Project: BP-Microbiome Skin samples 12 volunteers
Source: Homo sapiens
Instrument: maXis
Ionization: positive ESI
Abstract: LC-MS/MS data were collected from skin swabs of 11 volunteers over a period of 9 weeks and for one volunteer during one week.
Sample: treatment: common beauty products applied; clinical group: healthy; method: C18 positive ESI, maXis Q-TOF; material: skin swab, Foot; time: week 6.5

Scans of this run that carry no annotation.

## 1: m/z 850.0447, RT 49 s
tall: m/z 173.994 245.933 278.993 290.867 599.863 607.875 635.978 675.973 806.114 807.997 808.124 810.981 850.040
medium: m/z 624.802 693.994 695.854 701.708 715.930

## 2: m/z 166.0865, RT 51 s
tall: m/z 89.962 118.034 120.079 166.084
medium: m/z 107.050

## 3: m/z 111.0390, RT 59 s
tall: m/z 87.005 96.011 97.028 99.014

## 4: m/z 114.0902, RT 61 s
tall: m/z 83.323 114.090

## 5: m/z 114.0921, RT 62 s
tall: m/z 114.093
medium: m/z 96.079

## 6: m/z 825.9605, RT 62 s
tall: m/z 157.055 263.896 339.906 565.957 585.898 715.131 773.974 825.962
medium: m/z 245.893 248.894 267.287 347.943 477.980 545.744 695.995 697.790 770.604 821.994

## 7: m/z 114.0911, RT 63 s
tall: m/z 114.090
medium: m/z 113.026 114.117 114.504

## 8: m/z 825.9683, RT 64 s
tall: m/z 126.040 185.899 274.940 308.834 337.897 560.108 578.980 586.818 605.798 607.404 685.999 693.946 700.923 791.136 822.009 825.969
medium: m/z 582.914 628.898

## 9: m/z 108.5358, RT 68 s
tall: m/z 98.512
medium: m/z 98.591 106.518

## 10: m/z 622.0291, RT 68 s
tall: m/z 197.111 233.081 239.974 257.868 268.917 283.031 363.013 622.029
medium: m/z 245.936 319.009 383.030 410.829 452.004 477.984 488.173 539.989 559.002 574.101

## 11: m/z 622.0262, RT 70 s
tall: m/z 204.969 232.920 262.057 269.939 329.960 352.948 379.730 455.282 477.984 576.925 602.192 622.025
medium: m/z 244.921 274.959 382.828 434.867 518.081 587.222

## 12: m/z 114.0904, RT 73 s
tall: m/z 114.090
medium: m/z 113.081

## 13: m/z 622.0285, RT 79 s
tall: m/z 203.991 210.920 345.999 374.007 413.974 517.321 558.009 622.025
medium: m/z 315.084 413.299 414.970 437.076 480.120 485.178 540.003 575.913 583.811 618.205

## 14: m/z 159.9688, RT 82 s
tall: m/z 97.077 113.020 113.958 118.941 131.946 139.050 141.093 141.956 143.066 148.973 159.967

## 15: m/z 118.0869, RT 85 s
tall: m/z 118.086
medium: m/z 98.983

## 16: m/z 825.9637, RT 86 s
tall: m/z 211.111 241.140 245.905 415.023 489.140 581.940 656.031 804.539 825.959
medium: m/z 266.884 427.997 461.074 515.975 583.922 584.932 674.897 677.942 782.955

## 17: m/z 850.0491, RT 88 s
tall: m/z 132.079 236.957 249.061 300.934 369.932 413.275 539.197 543.958 555.320 591.958 610.112 655.978 675.975 693.224 808.000 808.109 809.009 810.024

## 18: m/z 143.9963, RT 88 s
tall: m/z 83.082 98.955 100.478 104.442 116.966

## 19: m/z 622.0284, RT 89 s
tall: m/z 494.015 540.007 622.033
medium: m/z 248.844 249.064 274.936 285.945 288.928 289.939 313.206 393.978 395.084 401.021 476.000 518.267 531.081 591.320 593.415

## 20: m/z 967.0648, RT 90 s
tall: m/z 565.981 731.879 922.020
medium: m/z 299.925 321.914 334.231 517.796 605.045 625.732 671.101 677.978 678.869 761.197 774.766 920.155 922.176 923.033 925.015

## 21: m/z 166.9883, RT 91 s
tall: m/z 84.963 131.926 139.985 149.082 149.964 151.099 154.972
medium: m/z 152.949

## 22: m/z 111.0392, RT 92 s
tall: m/z 87.003 88.021 99.014 108.044 111.038
medium: m/z 108.019

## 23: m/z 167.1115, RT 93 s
tall: m/z 88.950 95.086 124.086 131.082 139.982 148.983 149.086 151.094 167.109
medium: m/z 127.159

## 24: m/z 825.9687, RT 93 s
tall: m/z 129.096 249.058 357.907 688.793 693.920 711.113 728.988 735.319 823.540 825.962
medium: m/z 377.916 559.963 581.930 680.040 693.935 767.336 821.998 823.009

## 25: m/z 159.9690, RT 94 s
tall: m/z 102.060 110.958 113.965 118.065 131.969 141.962 159.972

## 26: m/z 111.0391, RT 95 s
tall: m/z 79.018 90.529 97.534 98.510 99.018 99.529
medium: m/z 80.360

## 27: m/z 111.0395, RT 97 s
tall: m/z 74.974 87.000 91.024 94.027

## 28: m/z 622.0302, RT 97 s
tall: m/z 622.027
medium: m/z 267.950 269.936 287.939 299.949 311.948 351.967 370.965 373.961 415.991 519.145 520.523 540.009 556.144 558.015 565.343
short: m/z 148.822 420.924

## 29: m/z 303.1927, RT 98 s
tall: m/z 85.098 116.075 128.073 158.967 172.062 172.069 183.104 199.170 213.158 240.289 258.881 263.976 285.176 285.268 287.150 303.193
medium: m/z 113.058 171.111

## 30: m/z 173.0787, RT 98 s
tall: m/z 109.097 114.092 139.076 170.049 173.080
medium: m/z 126.950 146.030

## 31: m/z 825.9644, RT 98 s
tall: m/z 825.975
medium: m/z 227.926 244.884 250.921 254.927 263.911 320.941 353.946 428.791 467.924 471.919 540.000 582.909 637.050 693.952 694.009 695.938 765.190

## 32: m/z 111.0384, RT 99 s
tall: m/z 79.015 87.005 92.985 96.011 96.995 97.032 99.011 100.032 108.042
medium: m/z 90.952

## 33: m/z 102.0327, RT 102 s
tall: m/z 79.015 88.021

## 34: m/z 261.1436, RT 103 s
tall: m/z 86.099 107.085 132.099 196.916 221.125 243.064 261.141
medium: m/z 87.098 201.207 244.121

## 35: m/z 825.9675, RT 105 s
tall: m/z 215.974 263.900 331.967 407.183 414.277 557.988 823.016 825.969
medium: m/z 254.927 299.921 352.959 373.965 376.896 487.326 581.924 587.155 727.094 822.005

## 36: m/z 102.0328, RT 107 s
tall: m/z 82.083 99.532

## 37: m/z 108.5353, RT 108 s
tall: m/z 97.519 98.513 106.516
medium: m/z 86.598 89.506

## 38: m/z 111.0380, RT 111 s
tall: m/z 88.023 99.018
medium: m/z 88.071

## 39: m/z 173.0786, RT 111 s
tall: m/z 83.084 114.092 140.043 173.078
medium: m/z 147.028 149.087
short: m/z 148.978 156.102

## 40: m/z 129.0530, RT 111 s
tall: m/z 107.042 108.021 111.042 111.082 129.053

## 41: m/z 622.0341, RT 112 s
tall: m/z 164.955 206.975 263.921 307.965 309.957 321.165 331.200 351.963 384.015 389.987 413.263 463.125 475.992 523.193 540.019 550.920 562.949 622.033

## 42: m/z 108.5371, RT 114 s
tall: m/z 80.897 98.512
medium: m/z 90.952

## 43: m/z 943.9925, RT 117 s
tall: m/z 943.985
medium: m/z 229.089 306.150 357.035 396.998 466.124 485.770 544.213 568.851 593.206 602.739 673.013 685.968 686.906 751.248 777.674 784.853 830.921

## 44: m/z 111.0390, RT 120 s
tall: m/z 74.978 87.003 88.022 89.014 96.013 99.014 111.040

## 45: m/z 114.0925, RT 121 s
tall: m/z 114.091
medium: m/z 78.967

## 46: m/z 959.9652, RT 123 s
tall: m/z 223.097 719.103 959.964
medium: m/z 248.920 337.061 389.077 428.211 463.968 561.026 612.008 626.761 754.510 803.525 862.282 879.105 883.454 943.896 958.007

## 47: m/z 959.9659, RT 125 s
tall: m/z 293.252 834.840 959.969
medium: m/z 280.089 293.903 302.170 404.144 449.081 450.903 487.089 529.085 535.092 681.290 726.061 790.885 792.015 852.654 958.016

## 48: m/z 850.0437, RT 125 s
tall: m/z 172.962 232.920 233.977 252.925 349.982 351.020 359.937 368.977 427.237 494.029 498.062 676.065 696.007 804.929 807.997 808.085 847.686 847.935

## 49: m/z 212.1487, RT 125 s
tall: m/z 105.030 115.083 149.058 150.062 172.067 172.986 175.089 193.945
medium: m/z 193.082

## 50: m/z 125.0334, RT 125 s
tall: m/z 93.019 125.034

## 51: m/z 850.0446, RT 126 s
tall: m/z 231.058 299.020 391.921 431.966 479.994 533.047 578.129 808.001 809.007 850.034
medium: m/z 216.953 314.044 405.040 563.963 578.077 652.918 677.973 698.994

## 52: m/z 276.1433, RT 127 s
tall: m/z 101.966 116.033 121.036 146.066 149.094 155.081 159.098 162.041 170.057 199.036 202.089 218.109 241.069 241.137 247.219 257.256
medium: m/z 177.086 241.100

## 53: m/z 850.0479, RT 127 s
tall: m/z 337.941 452.331 696.977 806.396 808.001 809.030
medium: m/z 186.081 227.926 283.159 317.926 320.955 326.064 411.983 635.969 722.530 747.596 809.999 848.497

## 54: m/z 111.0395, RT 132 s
tall: m/z 87.005 89.001 92.985 96.007

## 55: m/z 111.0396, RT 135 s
tall: m/z 93.011 98.087 98.511 99.012 99.530
medium: m/z 89.510

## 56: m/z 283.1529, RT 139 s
tall: m/z 109.107 113.113 148.987 164.149 222.037 226.107 243.132 249.104 262.009 266.147 268.165 283.153
medium: m/z 235.088 241.134 267.238 281.098
short: m/z 147.876

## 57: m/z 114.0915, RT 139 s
tall: m/z 77.647 114.089

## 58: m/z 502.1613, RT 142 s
tall: m/z 317.091 442.123 502.158
medium: m/z 123.039 134.053 176.140 197.088 243.123 258.092 263.014 331.214 339.137 403.133 441.037 444.433 455.210 467.468 471.108

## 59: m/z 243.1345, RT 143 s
tall: m/z 109.098 127.006 132.101 147.113 161.132 191.101 197.129 209.102 224.103 243.138
medium: m/z 139.994 184.130 198.128 207.100 212.085 225.122 227.125 228.202

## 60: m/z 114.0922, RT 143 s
tall: m/z 82.534 114.092

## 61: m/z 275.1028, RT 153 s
tall: m/z 116.073 155.066 159.092 160.091 184.070 186.129 202.087 259.158 273.172 275.101
medium: m/z 131.071 132.067 185.111 203.095 220.862 231.124 234.065 241.142

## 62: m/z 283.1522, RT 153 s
tall: m/z 173.122 205.202 233.081 283.150
medium: m/z 123.054 189.095 197.077 207.212 212.039 212.068 241.143 259.038 260.964 265.075 265.141 266.144 267.144 277.033

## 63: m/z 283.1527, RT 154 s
tall: m/z 251.088 283.152
medium: m/z 120.080 139.099 168.097 183.979 205.123 207.141 218.067 233.816 241.125 247.129 252.085 260.085 262.238 265.142 277.086 281.101

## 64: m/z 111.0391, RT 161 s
tall: m/z 99.012 100.014
medium: m/z 87.009

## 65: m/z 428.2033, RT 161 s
tall: m/z 129.105 184.073 186.078 187.073 218.062 327.128 330.115 410.199 419.725 421.744 428.204
medium: m/z 227.137 249.155 333.203 355.185 386.157 411.196 426.205

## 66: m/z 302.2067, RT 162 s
tall: m/z 87.048 87.072 132.102 134.102 158.118 170.031 172.999 191.109 201.088 205.117 210.121 249.111 249.158 267.079 269.149 273.698 285.270 300.145

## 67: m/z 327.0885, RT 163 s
tall: m/z 147.045 163.111 175.038 176.040 217.050 233.193 271.987 310.097 324.089
medium: m/z 102.090 167.994 189.048 231.175 233.080 267.121 309.219 319.379 325.174

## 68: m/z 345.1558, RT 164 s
tall: m/z 125.058 139.073 147.040 158.959 161.089 171.069 185.122 187.140 193.060 214.117 215.139 217.041 221.072 233.108 285.095 309.215 311.179 345.155

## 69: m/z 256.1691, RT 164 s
tall: m/z 97.064 111.082 123.043 125.025 139.109 155.103 163.147 177.088 199.086 201.055 221.161 222.155 228.001 239.141

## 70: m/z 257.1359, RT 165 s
tall: m/z 103.071 110.103 210.112 236.107 245.017 257.135
medium: m/z 127.042 139.045 153.158 186.928 197.116 199.095 239.122 239.154 242.169

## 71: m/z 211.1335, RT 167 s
tall: m/z 107.075 133.097 137.027 147.119 149.058 165.070 167.029 186.960 193.109 195.124
medium: m/z 153.092 175.091 192.155

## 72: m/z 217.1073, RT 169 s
tall: m/z 155.070 173.082 217.104
medium: m/z 102.072 105.048 111.048 113.051 137.062 155.090 156.077 159.077 174.078 189.092 199.148 199.179 201.091
short: m/z 199.067

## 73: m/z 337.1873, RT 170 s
tall: m/z 139.049 172.923 337.188
medium: m/z 89.055 93.069 165.100 193.132 197.153 199.148 200.227 212.042 250.940 281.125 284.149 319.279 321.143 329.140 335.173

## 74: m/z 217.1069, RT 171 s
tall: m/z 155.071 217.109
medium: m/z 101.062 111.044 111.079 113.096 129.087 137.053 147.062 157.119 173.082 199.083 200.041 201.097 202.107 203.098
